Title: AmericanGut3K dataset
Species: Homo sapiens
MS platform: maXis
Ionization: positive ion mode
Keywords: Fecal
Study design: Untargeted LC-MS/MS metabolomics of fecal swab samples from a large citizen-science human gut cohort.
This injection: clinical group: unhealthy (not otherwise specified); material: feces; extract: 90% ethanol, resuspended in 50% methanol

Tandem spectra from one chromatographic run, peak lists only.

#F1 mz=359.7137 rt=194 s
short, up to 10% | 323.0128	317.0568	303.1402	262.1243	217.1091	173.0735	145.0803	134.0943	107.0843	90.0644
medium, 10 to 30% | 351.7000	340.7025	277.0977	254.1481	221.1398	207.0549	175.0974	102.9913
tall, over 30% | 351.1988	337.1721	232.1322	210.1156	188.1028	177.1097	166.0884	144.0764	133.0858	89.0582

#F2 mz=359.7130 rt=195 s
short, up to 10% | 349.0580	300.1948	263.1272	196.0851	192.9415	179.1286
medium, 10 to 30% | 351.1944	329.1796	283.1771	276.1593	254.1424	251.0825	239.1266	232.0724	221.1361	219.0954	177.1133	173.0768	153.0762	122.0620	103.0372
tall, over 30% | 232.1310	210.1186	188.1059	166.0887	144.0767	133.0851	89.0581

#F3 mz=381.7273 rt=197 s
short, up to 10% | 370.7349	347.1956	340.7029	303.1118	276.1513	262.1219	251.0737	222.1209	217.1055	207.0546	134.0879
medium, 10 to 30% | 374.2204	373.7151	362.2271	329.1846	283.1731	254.1421	232.1293	221.1357	210.1160	175.0931
tall, over 30% | 373.2133	188.1010	177.1106	166.0887	144.0773	133.0849	89.0591

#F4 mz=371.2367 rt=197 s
short, up to 10% | 369.1805	347.1745	317.1365	310.0650	287.1463	265.0210	245.1880	239.1514	232.1271	210.1071	188.1023	175.0891	151.0960	135.1163	122.0635	80.0531
medium, 10 to 30% | 362.2225	221.1385	199.1276	168.1065	166.0878	155.1008	144.0773	124.0784	102.0681
tall, over 30% | 177.1107	133.0856	89.0591

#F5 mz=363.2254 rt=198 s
short, up to 10% | 347.7000	340.1820	327.2076	283.1950	234.9603	212.1357	200.9578	184.9783	179.1293	178.1166	168.1039	164.1131	156.1050	146.0898	142.0911	134.0889	125.0595	87.0407	80.0548
medium, 10 to 30% | 243.1544	221.1382	199.1248	177.1121	155.0980	124.0812
tall, over 30% | 133.0858	102.0677	89.0585

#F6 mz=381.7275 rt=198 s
short, up to 10% | 371.6610	363.7083	362.2465	320.6862	298.1638	265.1661	207.0554	199.1214	146.0941	87.0403
medium, 10 to 30% | 374.2224	362.7260	362.2160	359.6849	276.1561	254.1404	232.1284	221.1357	210.1179	177.1124
tall, over 30% | 373.2133	188.1046	166.0910	144.0780	133.0859	89.0578

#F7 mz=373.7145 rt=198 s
short, up to 10% | 362.2268	355.9544	355.1371	261.0466	245.9406	239.1461	210.1186	177.1065	166.0881	134.0872	90.0634
medium, 10 to 30% | 371.2590	334.7368	311.2996	307.1726	232.1311	199.0946	189.1049	188.1031	178.1125	167.0899	122.0648
tall, over 30% | 221.1366	144.0743	133.0878	89.0592

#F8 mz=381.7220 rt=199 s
medium, 10 to 30% | 373.2078	369.0053	362.2254	338.1480	318.7030	240.1145	239.1448	223.0247	221.1378	217.1009	210.1180	199.0987	178.1150	177.1112	177.0932	165.0902	159.0109	131.0698	124.9982	124.0786	122.0627
tall, over 30% | 362.7332	232.1300	188.0999	166.0859	144.0783	133.0833	89.0586

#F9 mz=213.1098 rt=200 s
short, up to 10% | 195.1226	162.9892	145.0776	125.9589	111.1049
medium, 10 to 30% | 197.0875
tall, over 30% | 213.1083

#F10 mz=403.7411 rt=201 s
short, up to 10% | 393.2273	384.9702	384.7371	373.2112	277.1008	265.1649	244.1549	243.1842	212.1732	208.1390	195.1235	189.0395	134.0851
medium, 10 to 30% | 395.7254	384.2393	276.1564	254.1447	232.1304	199.1259	155.0974
tall, over 30% | 395.2274	210.1158	188.1009	177.1101	166.0907	144.0752	133.0842	89.0591

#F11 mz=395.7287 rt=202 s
short, up to 10% | 336.0138	295.1449	260.9574	255.1818	247.0482	221.1350	221.1040	219.1226	211.1213	190.9582	189.1054	175.0961	163.0688	149.0090	137.0644	113.0557
medium, 10 to 30% | 385.2352	276.1553	232.1267	209.9318	209.1358	177.1118	144.0753	107.0683
tall, over 30% | 188.1027	166.0883	133.0843	89.0600

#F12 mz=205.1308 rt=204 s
short, up to 10% | 203.0498	196.1274	194.0399	185.0381	180.0484	179.1222	169.0021	158.9608	148.8949	146.9689
medium, 10 to 30% | 178.1211
tall, over 30% | 205.1291

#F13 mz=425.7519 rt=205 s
short, up to 10% | 358.9194	351.9664	306.1416	287.1703	237.0939	233.1322	225.1499	173.0812	121.0639
medium, 10 to 30% | 425.7512	417.7330	414.7602	406.2458	332.2149	285.1657	254.1468	221.1362	199.1257	188.1034	175.0918	166.0912	155.1029
tall, over 30% | 417.2435	210.1173	177.1099	144.0769	133.0851	89.0580

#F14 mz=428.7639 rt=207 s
short, up to 10% | 427.1151	326.9803	279.0419	255.7785	243.1450	211.0835	178.1163	164.1104	164.0971	155.0633	146.0935	146.0736	144.0786	117.0933	90.0625	80.0508
medium, 10 to 30% | 415.2555	221.1380	199.1254	134.0860	124.0808	111.0724	87.0422
tall, over 30% | 177.1125	155.0997	133.0851	102.0695	89.0589

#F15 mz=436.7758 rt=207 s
short, up to 10% | 436.7724	428.7570	392.9215	371.2175	363.0616	349.1837	339.0023	265.1606	261.1255	254.1483	243.1521	219.1239	210.1124	175.1070	164.0981	134.0907	129.0573	102.0658
medium, 10 to 30% | 435.2205	188.1032	166.0908	155.0930	144.0771
tall, over 30% | 221.1371	199.1243	177.1108	133.0856	89.0587

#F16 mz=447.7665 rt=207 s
medium, 10 to 30% | 440.2587	439.7474	437.2822	428.7399	406.2527	306.1630	284.1896	265.1664	251.9196	243.1455	239.1210	232.0846	221.1400	199.1335	180.9016	164.1040	80.0511
tall, over 30% | 439.2516	428.2625	276.1497	254.1386	232.1375	210.1167	188.1051	177.1099	166.0897	133.0840	89.0591

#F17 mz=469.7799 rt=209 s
short, up to 10% | 451.2827	439.7544	318.9762	287.1547	283.1743	212.9137	189.1107	175.0965	167.0806	155.0969
medium, 10 to 30% | 461.2662	459.2859	458.7886	450.7740	276.1609	254.1410	243.1582	210.1154	178.1156	166.0939	144.0743
tall, over 30% | 461.7671	450.2736	232.1302	188.1026	177.1102	133.0832	89.0587

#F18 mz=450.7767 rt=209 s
short, up to 10% | 403.9913	359.2499	305.1479	277.1628	267.1823	239.1356	238.8727	195.1212	193.0550	190.1219	168.0606	163.1512	134.0863	127.0531	107.0669	103.0367	87.0405
medium, 10 to 30% | 221.1397	199.1246	178.1151	177.1106	124.0804	102.0684	91.0658	80.0537
tall, over 30% | 155.0977	133.0857	89.0584

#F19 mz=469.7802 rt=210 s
short, up to 10% | 458.7884	353.2242	299.8027	243.1564	218.1009
medium, 10 to 30% | 459.7897	450.7803	450.2782	439.2458	406.2469	393.7149	276.1551	254.1467	232.1311	221.1373	210.1135	188.1043	178.1189	177.1081	155.0986	144.0772	102.0662	87.0428
tall, over 30% | 461.7644	461.2663	166.0900	133.0838	89.0582

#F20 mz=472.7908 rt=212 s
short, up to 10% | 465.2540	461.2786	460.2780	435.2172	410.1333	305.1664	279.0353	265.1707	243.1522	223.7568	217.0843	207.0538	201.0044	174.9986	151.9816	146.0899	121.0823	111.0716	107.0692	90.0639
medium, 10 to 30% | 124.0802	102.0663	87.0415
tall, over 30% | 221.1388	177.1109	155.0982	133.0857	89.0571

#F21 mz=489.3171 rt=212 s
medium, 10 to 30% | 487.7892	481.3047	480.8047	472.7795	456.2112	436.2357	428.7723	371.0650	351.2049	310.0378	283.1844	265.1629	263.1501	254.1457	243.1518	221.1330	210.1210	195.0247	188.1027	145.0187	102.0656
tall, over 30% | 483.7858	483.2813	472.2869	177.1106	166.0913	133.0857	89.0584

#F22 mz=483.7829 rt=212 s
short, up to 10% | 481.2642	365.2226	327.2027	313.1340	270.9501	219.1237	176.1091	133.0600	124.0791	91.0608
medium, 10 to 30% | 481.3004	435.2185	232.1270	223.1564	199.1222	196.1303	188.1028	166.0896	155.0951	146.0938	144.0776	134.0867	122.0625	90.0623
tall, over 30% | 221.1383	177.1123	133.0848	89.0605

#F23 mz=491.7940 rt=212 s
medium, 10 to 30% | 484.2818	480.8032	473.2984	440.2507	394.0540	335.1884	328.7455	287.1737	274.9050	254.1386	233.0641	223.1133	197.1082	124.0854	80.0550
tall, over 30% | 491.7888	483.7868	483.2818	276.1557	232.1286	221.1356	210.1177	188.1038	177.1113	166.0900	144.0780	133.0850	89.0590

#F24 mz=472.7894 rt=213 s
short, up to 10% | 448.0942	402.8712	377.9004	373.8239	247.1509	240.0080	175.0943	168.1080	161.0099	157.0876	95.0486
medium, 10 to 30% | 471.2490	466.7198	265.1676	221.1387	199.1180	190.1206	188.0995	186.1288	178.1156	176.0929	155.0979	80.0533
tall, over 30% | 177.1101	133.0851	124.0805	102.0656	89.0579

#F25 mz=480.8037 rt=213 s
short, up to 10% | 474.3610	398.0514	275.0913	176.9508
medium, 10 to 30% | 480.8009	479.2953	370.0415	350.0554	311.0896	287.1711	243.1500	232.1277	199.1239	188.1002	166.0942	163.0912	162.0878	144.0771	142.9505	131.0706	113.0281	103.0355	90.0606	80.0523
tall, over 30% | 221.1363	177.1101	133.0835	89.0584

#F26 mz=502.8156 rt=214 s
short, up to 10% | 494.3078	483.2846	472.2432	461.2712	373.0179	353.2168	233.1383	232.1288	210.1105	208.1272	199.1254	195.0952	188.1050	175.0942	134.0936	102.0623	80.0550
medium, 10 to 30% | 265.1639	254.1395	221.1395	155.1005	144.0764
tall, over 30% | 501.2561	243.1514	177.1115	166.0887	133.0852	89.0594

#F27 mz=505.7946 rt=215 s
short, up to 10% | 505.7878	495.3033	494.2898	481.2593	444.0199	410.1904	296.1538	246.1036	199.1262	175.1013	166.0637	161.0026	159.0077	155.1070	146.0952	131.0784
medium, 10 to 30% | 494.8067	353.2137	265.1621	221.1370	210.1148	166.0874	91.0703
tall, over 30% | 188.1027	177.1101	144.0794	133.0854	89.0583

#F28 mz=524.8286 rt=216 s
short, up to 10% | 513.7667	502.8246	477.1872	464.0032	453.0553	417.2303	276.1550	265.1612	222.1409	134.0929	124.0809	121.1005
medium, 10 to 30% | 516.3167	254.1469	232.1299	210.1149	199.1263	188.1043	175.0942	155.0995	144.0740	87.0418
tall, over 30% | 523.2733	243.1497	221.1369	177.1135	133.0858	89.0583

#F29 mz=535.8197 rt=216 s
short, up to 10% | 283.1757	232.1275
medium, 10 to 30% | 533.3344	532.2454	528.3101	527.8051	526.3535	524.8353	516.2959	287.1843	265.1615	254.1390	251.0818	243.1472	210.1171	188.1033	168.0789	166.0898	144.0768	134.0927	124.0791
tall, over 30% | 535.8162	527.3037	525.3304	221.1408	177.1106	133.0868	89.0589

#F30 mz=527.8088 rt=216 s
short, up to 10% | 309.1923	166.0880
medium, 10 to 30% | 524.8446	516.3063	501.2703	427.4989	377.0328	318.0667	297.1411	265.1698	254.1397	244.1258	243.1564	222.1283	221.1393	199.1255	167.0949	155.1027	144.0750	124.0791	121.0887	114.0598	113.0557	87.0435
tall, over 30% | 188.1013	177.1102	133.0851	89.0581

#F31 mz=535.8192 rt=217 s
short, up to 10% | 533.8499	526.3271	524.8223	460.7248	276.1561	265.1685	254.1441	220.9126	196.0619	134.0894	124.0804	120.0727	103.0403
medium, 10 to 30% | 527.8074	525.3339	516.3120	232.1324	221.1380	210.1158	188.1060	178.1194	177.1112	166.0903	144.0745
tall, over 30% | 535.8207	527.3069	133.0853	89.0581

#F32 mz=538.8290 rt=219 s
short, up to 10% | 537.2593	531.7709	528.7722	452.7680	291.2016	276.1619	275.9163	247.0992	199.1044	196.0950	176.8903	173.1005	146.0923	85.0630
medium, 10 to 30% | 265.1609	243.1526	240.2079	232.1294	228.1333	199.1277	175.0935	168.1044	155.8286	155.1009
tall, over 30% | 221.1347	177.1122	133.0851	89.0573

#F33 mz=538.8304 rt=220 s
short, up to 10% | 527.8301	521.3616	457.4678	352.1914	338.0558	327.1866	279.1163	277.0985	195.1261	191.0885	146.0911	119.0883	113.0591
medium, 10 to 30% | 426.2482	421.0439	309.1927	265.1726	243.1510	199.1264	131.0697	124.0779	111.0721	87.0405
tall, over 30% | 221.1358	177.1136	155.0993	133.0858	89.0606

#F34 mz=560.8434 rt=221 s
short, up to 10% | 554.3378	550.2990	538.3278	397.2472	287.9966	233.1307	221.1176	197.1079	175.0928	163.1478	160.0157	146.1008	117.0890	80.0515
medium, 10 to 30% | 527.8268	265.1645	263.1543	243.1516	222.1492	221.1403	199.1240	178.1133	124.0813	87.0428
tall, over 30% | 177.1109	155.0975	133.0858	89.0584

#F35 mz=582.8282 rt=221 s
short, up to 10% | 581.3258	551.6868	537.0529	533.9036	490.8575	324.6833	320.1723	309.1853	276.1618	276.1316	259.1037	253.1352	222.1435	221.1373	208.0683	194.0732	167.0691
medium, 10 to 30% | 580.8493	580.3396	571.8334	571.3273	210.1157	177.1119	133.0858
tall, over 30% | 582.8228	579.8478	144.0771	89.0583

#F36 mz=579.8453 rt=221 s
medium, 10 to 30% | 577.8857	572.8329	563.2851	560.8419	397.2447	320.1818	309.1959	295.6815	276.1496	265.1614	254.1400	199.9670	193.0514	177.1124	166.0902	133.0613
tall, over 30% | 579.8427	577.3795	572.3362	571.8337	571.3359	569.3572	568.8521	232.1306	210.1154	144.0789	133.0857	89.0580

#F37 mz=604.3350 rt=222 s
short, up to 10% | 601.3278	593.8430	589.4941	565.3257	523.2941	522.0986	494.9887	471.7335	394.2087	380.7126	320.6844	309.1872	276.1052	232.1258	221.1349	212.0976	190.9694	175.0942	166.0930	133.0869
medium, 10 to 30% | 602.3624	601.8592	593.3431	254.1420	177.1117	144.0739	89.0581
tall, over 30% | 604.3370

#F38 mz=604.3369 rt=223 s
short, up to 10% | 593.8477	558.0365	553.3161	522.8103	476.8671	397.2429	292.0606	267.1775	263.1494	254.1469	233.0835	232.1333	221.1328	210.1152	188.1058	183.0302	144.0735	124.0779
medium, 10 to 30% | 602.3604	601.8600	601.3193	593.3417	276.1470	177.1102	166.0884	133.0853	89.0594
tall, over 30% | 604.3344

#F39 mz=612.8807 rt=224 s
medium, 10 to 30% | 605.3887	605.3337	597.2786	572.1708	569.3206	566.8414	560.3054	455.1695	385.8992	361.7315	347.9892	329.1780	238.0326	231.1573	221.1376	199.1254	188.1028	168.1035	155.0999	131.0714	124.0854	117.0909
tall, over 30% | 611.3245	265.1615	177.1124	133.0841	89.0578	87.0438

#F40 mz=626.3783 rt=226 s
short, up to 10% | 624.3688	623.8699	622.0326	615.8580	541.0079	479.0054	455.9936	353.2252	289.9445	276.1581	265.1605	247.9287	245.9352	243.1541	221.1341	219.1188	210.1120	199.1252	188.1001	186.1155	131.0696	117.0869	90.0628
medium, 10 to 30% | 624.0366	177.1135	133.0840	89.0593
tall, over 30% | 623.0326

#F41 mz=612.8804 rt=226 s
short, up to 10% | 566.8995	543.3613	522.1487	468.2479	439.2583	209.1147	188.1057	87.0421
medium, 10 to 30% | 612.8732	611.3331	610.5143	533.0018	524.1664	494.0942	295.1382	252.1662	243.1551	190.1232	166.1007	155.0955	144.0722	124.0795	102.0646	95.0861
tall, over 30% | 221.1399	177.1089	133.0854	89.0581

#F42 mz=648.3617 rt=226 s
short, up to 10% | 646.0288	645.5651	645.3755	638.3816	637.8755	637.3546	636.9694	633.8204	572.0491	568.1109	540.8176	479.0674	367.1734	343.3716	320.6864	254.1429	232.1274	188.0983	137.0501	131.0736	117.0881	103.9466
medium, 10 to 30% | 177.1089	133.0846	89.0607
tall, over 30% | 648.3654	646.3903	645.8849

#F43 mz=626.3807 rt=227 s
short, up to 10% | 624.3676	623.8786	622.9573	622.0234	615.3681	541.0101	394.9660	353.2217	352.9569	268.9896	265.1676	247.9303	243.9421	243.1492	229.9188	221.1364	199.1249	190.1301	177.1117	155.0930	134.0900	124.0800	87.0421	80.0538
medium, 10 to 30% | 133.0858	89.0572
tall, over 30% | 624.0339	623.0322

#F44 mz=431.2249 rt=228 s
short, up to 10% | 429.2156	398.9932	375.9615	366.1865	357.2118	334.0917	295.2262	265.1389	261.1285	241.0755	240.7880	232.0906	221.1383	179.1032	177.1116	159.0036	155.0985	146.0878	144.0722	131.0701	124.0787	115.0749	109.0562	102.0667	89.0593	80.0525
medium, 10 to 30% | 133.0833
tall, over 30% | 431.2241

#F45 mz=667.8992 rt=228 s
medium, 10 to 30% | 665.9125	665.4167	659.8956	658.3875	657.9041	657.4054	656.1010	613.4001	595.9214	572.4750	548.0625	395.2144	367.1444	309.0924	290.1025	287.1580	243.1519	227.1341	221.1494	196.0855	131.0739	95.0483	90.0659
tall, over 30% | 667.9026	659.3888	656.9157	133.0853	89.0579

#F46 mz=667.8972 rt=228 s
short, up to 10% | 657.8909	648.3649	545.6810	525.2833	469.2589	374.1924	362.2337	346.1235	340.2177	305.1665	295.6959	235.1179	200.1300	124.0818
medium, 10 to 30% | 665.9308	659.8862	659.3967	657.4125	656.9025	317.7000	241.1394	232.1353	177.1146	144.0779
tall, over 30% | 667.9011	665.4161	133.0855	89.0582

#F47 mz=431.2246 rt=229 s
short, up to 10% | 429.2066	415.1072	406.9970	389.1360	373.2375	365.9962	331.9319	300.1667	271.0511	243.0342	224.9422	218.9629	218.8659	199.1105	195.1232	175.0954	166.1662	147.0999	143.1026	124.0798	98.0649	80.0539
medium, 10 to 30% | 177.1128	133.0858	102.0674	89.0587	87.0472
tall, over 30% | 431.2257

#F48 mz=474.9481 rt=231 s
medium, 10 to 30% | 473.2397	452.0495	449.9204	392.1717	383.9845	376.9149	375.1927	349.8933	311.2989	279.9520	273.8398	266.1480	240.1265	232.9732	231.0010	229.0560	222.1447	213.7910	210.1179	199.1199	191.7723	174.0709	155.0964
tall, over 30% | 177.1119	166.0909	144.0747	133.0880	89.0591

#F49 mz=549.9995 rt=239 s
short, up to 10% | 137.0883	98.9763
medium, 10 to 30% | 547.9860	525.3039	505.1856	417.2470	345.8583	309.0799	295.6911	279.8033	243.1526	221.1333	205.0432	177.0848	175.0911	168.1049	166.0910	155.1046	134.0885	131.1622	124.0632	102.0648	80.0546
tall, over 30% | 199.1240	177.1119	133.0873	89.0584	87.0419

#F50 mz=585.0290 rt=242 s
medium, 10 to 30% | 579.6616	567.3434	552.2279	537.2738	526.2757	395.2227	391.2312	389.2266	353.2206	349.8712	303.1558	269.1226	265.1653	254.1351	215.1424	215.1238	202.1205	199.1248	188.1068	186.1223	168.1048	166.0885	117.0909	87.0435	80.0538
tall, over 30% | 177.1121	133.0853	89.0573

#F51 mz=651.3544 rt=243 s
short, up to 10% | 649.2197	648.3563	648.2166	634.3503	631.9079	601.9594	586.0091	546.0027	522.6222	502.9275	463.2114	460.1306	441.9766	364.7741	351.1200	348.9623	347.1327	304.1884	252.9659	237.1633	229.1072	175.0959	148.0750	133.0732	116.0664	89.0565	80.0535
tall, over 30% | 651.3616
